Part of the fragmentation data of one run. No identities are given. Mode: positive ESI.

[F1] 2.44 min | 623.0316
strong (>30%): 623.0308 540.0034 477.9845
medium (5-30%): 558.0137 475.9893 455.9826 393.9631 415.9647 331.9435 413.9700 541.0057 351.9506 457.9799 353.9459 289.9323
weak (<5%): 478.9830 373.9584

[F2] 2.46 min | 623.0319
strong (>30%): 623.0318 540.0034 477.9855
medium (5-30%): 558.0158 393.9636 475.9930 455.9830 413.9692 415.9681 331.9452 541.0060 289.9301 457.9794
weak (<5%): 351.9538 291.9283 395.9606

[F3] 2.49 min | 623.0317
strong (>30%): 623.0306 540.0037 558.0154 477.9854
medium (5-30%): 393.9626 455.9824 475.9890 415.9654 541.0060 413.9683 331.9430 351.9497 457.9790 289.9321
weak (<5%): 329.9475 395.9604

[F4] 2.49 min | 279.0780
strong (>30%): 124.0621 108.0175 204.0256 155.9895 186.0136 92.0210
medium (5-30%): 279.0777 213.0966 122.0456 125.0650
weak (<5%): 95.0313 107.0334 123.0529 205.0284 187.0166 214.1011 109.0201

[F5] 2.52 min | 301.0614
strong (>30%): 301.0611
medium (5-30%): 145.0397 226.0080 180.0210 146.0456
weak (<5%): 207.9975 198.0340 162.0104 204.0247 236.9581 108.0177 213.0592

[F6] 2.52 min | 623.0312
strong (>30%): 623.0325 540.0040 477.9839
medium (5-30%): 558.0148 393.9630 475.9879 455.9793 541.0078 415.9656 413.9690 331.9434 279.0761 323.0454 289.9325
weak (<5%): 457.9795 301.0627 351.9501 269.9240 395.9608

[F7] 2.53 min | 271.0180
strong (>30%): 108.0176 155.9895 92.0208
medium (5-30%): 116.0017 110.0336 156.9925 109.0211
weak (<5%): 65.0068 93.0249

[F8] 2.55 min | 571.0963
strong (>30%): 301.0611
medium (5-30%): 302.0638 293.0012 303.0591

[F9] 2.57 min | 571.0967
strong (>30%): 301.0612
medium (5-30%): 302.0645 293.0024 303.0590
weak (<5%): 226.0105

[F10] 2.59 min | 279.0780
strong (>30%): 124.0619 108.0171 155.9899 204.0263 186.0132
medium (5-30%): 92.0208 213.0966 279.0770 122.0455 95.0337
weak (<5%): 205.0287 65.0069 93.0243 123.0527 109.0217 125.0659

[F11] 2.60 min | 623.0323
strong (>30%): 623.0317 540.0035 477.9859
medium (5-30%): 558.0154 475.9890 455.9827 393.9635 415.9669 413.9725 331.9466 541.0062 351.9497
weak (<5%): 289.9314 291.9272 395.9612 457.9804

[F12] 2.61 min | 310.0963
strong (>30%): 238.0710 310.0960
medium (5-30%): 282.0634 210.0379 239.0741 210.0742 182.0405
weak (<5%): 283.0657

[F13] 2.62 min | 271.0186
strong (>30%): 92.0210 108.0176 155.9895
medium (5-30%): 116.0010 156.9927 110.0337 172.9908
weak (<5%): 109.0229 93.0236 137.0416 173.1110 65.0050

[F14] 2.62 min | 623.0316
strong (>30%): 623.0312 540.0027
medium (5-30%): 477.9849 558.0158 475.9881 393.9649 455.9830 415.9671 413.9686 541.0059 331.9432 289.9313 457.9788
weak (<5%): 351.9509

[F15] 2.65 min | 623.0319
strong (>30%): 623.0313 540.0029 477.9857
medium (5-30%): 558.0139 393.9652 475.9891 455.9835 415.9646 413.9713 541.0033 331.9420 351.9516 457.9773 353.9467 289.9303

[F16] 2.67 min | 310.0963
strong (>30%): 238.0712 282.0637 310.0962 210.0377
medium (5-30%): 210.0738 239.0742 182.0408 283.0673
weak (<5%): 211.0410 211.0769

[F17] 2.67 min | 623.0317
strong (>30%): 623.0309 540.0035 477.9850
medium (5-30%): 558.0162 475.9888 393.9623 455.9822 331.9456 415.9648 541.0059 413.9698 351.9501 457.9790
weak (<5%): 291.9276 373.9582

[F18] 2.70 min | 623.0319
strong (>30%): 540.0043 623.0307 558.0141 477.9857
medium (5-30%): 393.9630 475.9886 455.9828 413.9731 415.9664 351.9515 331.9435 541.0033 289.9304 457.9731 333.9395 478.9830
weak (<5%): 290.9169 287.9337

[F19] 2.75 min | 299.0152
strong (>30%): 120.0192 183.9878 148.0273 136.0148 93.0041 116.0022
medium (5-30%): 108.0168 65.0063 92.0203 299.0121 149.0297 114.9971 121.0210 181.0291 110.0333 107.0576

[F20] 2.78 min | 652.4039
strong (>30%): 244.1142
medium (5-30%): 169.1132 245.1172 310.2003 213.1418 440.2435 147.0532 197.1107 185.1449 409.2731
weak (<5%): 441.2488 381.2760

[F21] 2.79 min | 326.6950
strong (>30%): 244.1141 147.0545 169.1138 130.0253
medium (5-30%): 185.1463 86.0666 227.0876 70.0344 197.1099 213.1428 254.0654 72.0490 298.0625 310.2002 183.1293 226.0323 245.1190 198.1125 131.0300 211.1288 186.1519 325.1684

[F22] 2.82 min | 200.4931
strong (>30%): 185.9551 108.0173 92.0206 155.9911 167.9415 187.9522
medium (5-30%): 74.9010 156.1508 93.0267 169.9423 107.0345 91.0240 158.9440 65.0066 98.0674 170.9420 132.9441 150.9529 137.0606 185.0634 98.9587 139.9984

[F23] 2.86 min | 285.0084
strong (>30%): 108.0177 155.9893 92.0206
medium (5-30%): 129.9926 65.0070 156.9932
weak (<5%): 110.0325 93.0234 109.0203 157.9850

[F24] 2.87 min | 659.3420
strong (>30%): 245.0993
medium (5-30%): 217.1158 489.2297 268.1517 246.1002 490.2311 387.2385
weak (<5%): 561.2684 350.0299 171.0919 264.8881 415.2203

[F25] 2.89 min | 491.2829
strong (>30%): 229.1396 136.0524
medium (5-30%): 70.0327 183.1249 235.1296 230.1409 247.0669 297.1206 236.1274
weak (<5%): 175.0129 247.9623

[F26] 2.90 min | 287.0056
strong (>30%): 108.0173 92.0211 155.9899
medium (5-30%): 98.0690 110.0446 129.9935 156.9953 157.9884 178.1146 131.9893 112.0851
weak (<5%): 129.1186 223.1388 155.1313 93.0289 226.0662

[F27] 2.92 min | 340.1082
strong (>30%): 282.0631
medium (5-30%): 210.0374 340.1091 254.0331 283.0653 182.0383 232.1912 312.0796 211.0381 186.0352
weak (<5%): 275.2363 233.1944 200.9897 112.0840 329.2893 207.0555 214.0708 235.0443

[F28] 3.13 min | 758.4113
strong (>30%): 344.1730 588.3005
medium (5-30%): 227.0863 345.1754 217.1173 589.3071 268.1523 758.4071 199.0901 245.1148 415.2259 346.1779 387.2271
weak (<5%): 491.2410 229.1021 326.1589 659.3476 218.1196 590.3035 342.1678 247.1171 471.2114

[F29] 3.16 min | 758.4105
strong (>30%): 344.1728 588.3039 227.0857
medium (5-30%): 217.1192 247.1118 345.1722 268.1544 589.3057 758.4053 491.2424 229.1012 199.0897 346.1770 134.9777 228.1001 70.0338 415.2304 326.1589 316.1611 140.0450 245.1079
weak (<5%): 342.1739

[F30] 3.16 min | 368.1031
strong (>30%): 368.1017
medium (5-30%): 350.0879 338.1953 212.9795 161.0036 191.0494

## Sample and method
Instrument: impact HD
Sample: run type: pooled QC
Dataset: Mount Pisgah Mushrooms 2019 Samples
Tags: Mushrooms, Mount Pisgah
